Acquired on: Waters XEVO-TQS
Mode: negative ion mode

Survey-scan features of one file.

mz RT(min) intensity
58.306 0.20 3.5e6
217.512 0.20 2.8e6
97.053 0.20 1.2e6
118.764 0.20 9.6e5
59.395 0.24 7.3e6
58.370 0.24 5.9e6
58.114 0.24 1.6e6
61.893 0.24 1.3e6
200.991 0.24 1.1e6
118.700 0.24 9.1e5
140.538 0.27 3.8e6
59.844 0.27 1.6e6
59.779 0.27 1.4e6
119.276 0.27 1.1e6
218.345 0.27 1.0e6
174.863 0.27 8.9e5
201.119 0.27 7.5e5
58.434 0.31 1.4e7
134.967 0.31 1.2e7
134.902 0.31 1.2e7
132.725 0.31 1.1e7
134.774 0.31 1.0e7
134.582 0.31 1.0e7
134.646 0.31 9.9e6
135.031 0.31 9.3e6
134.838 0.31 9.0e6
141.243 0.31 9.0e6
132.789 0.31 8.9e6
134.710 0.31 8.2e6
135.095 0.31 8.1e6
133.109 0.31 8.0e6
132.597 0.31 7.8e6
133.045 0.31 7.8e6
133.173 0.31 7.7e6
141.178 0.31 7.7e6
132.661 0.31 7.4e6
141.114 0.31 7.3e6
132.533 0.31 7.3e6
132.469 0.31 7.2e6
140.666 0.31 7.0e6
134.454 0.31 7.0e6
132.981 0.31 6.8e6
132.917 0.31 6.7e6
135.159 0.31 6.6e6
141.307 0.31 6.3e6
140.730 0.31 6.1e6
132.853 0.31 5.8e6
141.050 0.31 5.8e6
134.390 0.31 5.5e6
140.858 0.31 5.3e6
141.371 0.31 5.1e6
136.824 0.31 5.0e6
140.794 0.31 4.6e6
140.986 0.31 4.4e6
132.341 0.31 4.4e6
168.780 0.31 4.3e6
169.036 0.31 4.1e6
136.696 0.31 4.0e6
133.237 0.31 3.9e6
140.602 0.31 3.8e6
169.100 0.31 3.7e6
58.242 0.31 3.6e6
136.888 0.31 3.6e6
61.701 0.31 3.6e6
141.435 0.31 3.5e6
62.085 0.31 3.2e6
135.287 0.31 3.1e6
168.844 0.31 3.0e6
168.588 0.31 2.9e6
169.164 0.31 2.9e6
62.021 0.31 2.7e6
62.149 0.31 2.7e6
171.213 0.31 2.7e6
170.893 0.31 2.6e6
58.178 0.31 2.6e6
61.637 0.31 2.4e6
61.829 0.31 2.3e6
171.021 0.31 2.2e6
169.420 0.31 2.1e6
168.524 0.31 2.1e6
136.439 0.31 1.8e6
219.305 0.31 1.5e6
255.678 0.31 1.5e6
212.966 0.31 1.2e6
119.212 0.31 1.2e6
219.498 0.31 1.1e6
59.651 0.31 9.3e5
168.972 0.34 3.8e6
169.228 0.34 2.8e6
141.499 0.34 1.4e6
213.094 0.34 1.0e6
216.424 0.41 5.0e6
234.930 0.44 1.2e6
182.548 0.51 1.1e6
217.448 0.54 4.7e6
175.120 0.54 1.4e6
217.961 0.54 1.1e6
218.089 0.54 9.2e5
136.632 0.54 8.2e5
217.384 0.58 6.7e6
58.370 0.58 4.4e6
217.512 0.58 3.6e6
140.602 0.58 2.7e6
135.223 0.58 2.3e6
133.301 0.58 1.6e6
135.735 0.58 1.2e6
59.908 0.58 1.1e6
119.276 0.58 1.1e6
218.921 0.58 9.6e5
134.326 0.58 8.8e5
233.393 0.58 8.7e5
59.395 0.61 6.7e6
58.306 0.61 3.6e6
59.459 0.61 2.2e6
169.164 0.61 2.0e6
60.036 0.61 2.0e6
60.100 0.61 1.2e6
175.055 0.61 1.1e6
175.184 0.61 8.8e5
96.861 0.61 7.4e5
58.434 0.65 1.1e7
141.307 0.65 3.1e6
141.371 0.65 2.9e6
183.252 0.65 1.6e6
59.523 0.65 1.6e6
59.972 0.65 1.2e6
254.845 0.65 1.1e6
60.164 0.65 1.0e6
113.128 0.65 9.9e5
233.521 0.65 8.5e5
227.118 0.65 7.8e5
140.922 0.68 3.6e6
169.036 0.68 2.8e6
59.779 0.68 2.2e6
182.740 0.68 2.0e6
58.178 0.68 1.9e6
169.292 0.68 1.8e6
182.676 0.68 1.7e6
59.844 0.68 1.5e6
174.863 0.68 1.3e6
218.345 0.68 7.5e5
96.925 0.68 6.5e5
219.113 0.71 1.7e6
233.201 0.71 1.4e6
137.208 0.71 1.2e6
136.504 0.71 1.1e6
219.241 0.71 1.1e6
136.055 0.71 9.3e5
236.915 0.71 7.8e5
241.142 0.71 7.4e5
219.049 0.75 1.4e6
218.473 0.75 9.8e5
202.784 0.78 1.9e6
183.188 0.78 1.2e6
282.892 0.78 5.6e5
168.460 0.82 1.0e6
113.000 0.85 9.1e5
218.857 0.88 1.3e6
136.311 0.88 8.4e5
224.749 0.88 8.2e5
58.306 0.92 5.7e6
141.435 0.92 2.2e6
112.680 0.92 1.8e6
175.248 0.92 1.1e6
283.404 0.92 9.1e5
240.821 0.92 6.2e5
58.370 0.95 6.1e6
62.213 0.95 1.5e6
58.114 0.95 1.4e6
62.021 0.95 1.3e6
119.020 0.95 1.3e6
233.393 0.95 1.0e6
61.765 0.95 1.0e6
118.892 0.95 9.8e5
212.966 0.95 7.2e5
175.184 0.95 6.1e5
182.612 0.99 1.6e6
119.084 0.99 1.2e6
203.424 0.99 1.2e6
752.327 0.99 1.1e6
59.908 0.99 1.1e6
62.149 0.99 1.1e6
283.596 0.99 1.0e6
61.509 0.99 9.2e5
112.744 0.99 8.4e5
126.705 0.99 8.0e5
58.434 1.02 1.0e7
59.395 1.02 8.8e6
58.242 1.02 2.8e6
136.119 1.02 2.1e6
233.329 1.02 1.9e6
217.640 1.02 1.9e6
59.587 1.02 1.9e6
112.808 1.02 1.5e6
60.164 1.02 1.4e6
175.312 1.02 1.3e6
182.548 1.02 1.3e6
240.885 1.02 9.2e5
118.572 1.02 8.1e5
61.573 1.02 7.9e5
